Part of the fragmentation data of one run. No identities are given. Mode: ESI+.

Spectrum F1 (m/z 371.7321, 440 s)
104.1104: 53;
184.0732: 1000;
185.0743: 70;
214.9380: 112;
229.9860: 55;
237.9935: 50;
240.0060: 52;
254.0072: 68;
256.0021: 895;
257.0061: 64;
264.2685: 190;
265.2764: 43;
273.0126: 44;
274.0157: 347

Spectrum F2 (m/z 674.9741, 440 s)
104.1079: 83;
184.0732: 1000;
185.0743: 45;
264.2705: 79;
421.0593: 51;
442.7522: 87;
443.2546: 71;
446.4339: 206;
464.4462: 245;
465.2025: 113;
465.4496: 89;
481.2134: 54;
488.4339: 49;
612.4291: 65

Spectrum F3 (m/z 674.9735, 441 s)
104.1059: 55;
184.0727: 1000;
185.0758: 48;
224.1993: 69;
264.2707: 75;
433.7451: 42;
442.7484: 74;
446.4348: 130;
464.4469: 211;
465.1984: 101;
465.4512: 64;
467.1970: 47;
481.2108: 87;
612.4315: 53

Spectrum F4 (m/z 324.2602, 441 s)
125.0003: 74;
184.0730: 1000;
185.0758: 66;
264.2682: 654;
265.2711: 144

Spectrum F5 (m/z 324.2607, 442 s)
125.0002: 81;
184.0731: 1000;
185.0773: 64;
264.2679: 663;
265.2713: 144

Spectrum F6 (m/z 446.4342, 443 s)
184.0722: 304;
236.2360: 56;
264.2668: 1000;
265.2730: 188

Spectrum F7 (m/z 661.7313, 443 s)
184.0730: 1000;
185.0731: 94;
256.0046: 54;
264.2675: 49;
422.1382: 80;
465.1971: 55;
481.2157: 43;
486.4265: 105;
487.4381: 53;
610.4211: 114;
611.4230: 80;
622.0278: 223

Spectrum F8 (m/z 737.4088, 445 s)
104.1099: 151;
184.0723: 1000;
264.2695: 300;
291.9777: 260;
293.9779: 156;
464.4505: 189;
481.2173: 156;
486.4283: 185;
610.4293: 207;
660.3239: 286;
719.4005: 168;
720.3937: 165;
735.5278: 302;
737.4031: 477

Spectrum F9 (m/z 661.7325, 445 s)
104.1071: 42;
146.9809: 61;
184.0724: 1000;
185.0786: 58;
196.0774: 42;
265.2739: 44;
422.1422: 63;
465.2025: 84;
481.2149: 49;
486.4265: 174;
487.4267: 70;
610.4174: 79;
611.4177: 67;
622.0292: 232

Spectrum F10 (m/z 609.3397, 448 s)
177.1239: 26;
184.0758: 19;
188.0086: 15;
256.0114: 26;
311.1649: 17;
327.1707: 14;
329.1785: 111;
331.2187: 15;
345.1879: 16;
347.1892: 106;
348.1924: 33;
365.2007: 15;
607.3189: 24;
609.3395: 1000

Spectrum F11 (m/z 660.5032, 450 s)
131.0752: 40;
184.0740: 1000;
185.0744: 143;
252.2709: 100;
256.0014: 118;
264.2711: 424;
265.2539: 44;
265.2748: 65;
282.2771: 90;
462.4334: 64;
464.4463: 62;
540.0019: 51;
610.4189: 42;
622.0309: 78

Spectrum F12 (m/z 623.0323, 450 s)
289.9440: 72;
331.9549: 118;
351.9608: 84;
393.9702: 237;
413.9766: 126;
415.9728: 132;
455.9878: 215;
457.9845: 73;
475.9930: 248;
477.9899: 429;
540.0065: 1000;
541.0082: 97;
558.0165: 320;
623.0314: 987

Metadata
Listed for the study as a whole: Alouatta sara, Amazona leucocephala, apteryx mantelli, Arapaima gigas
Instrument: maXis
Extract: methanol (100%)
Order: testudines
Method: positive ESI, C18, maXis qTOF
Material: gall bladder
Data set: BileAcid - AnimalExtracts 88 positive
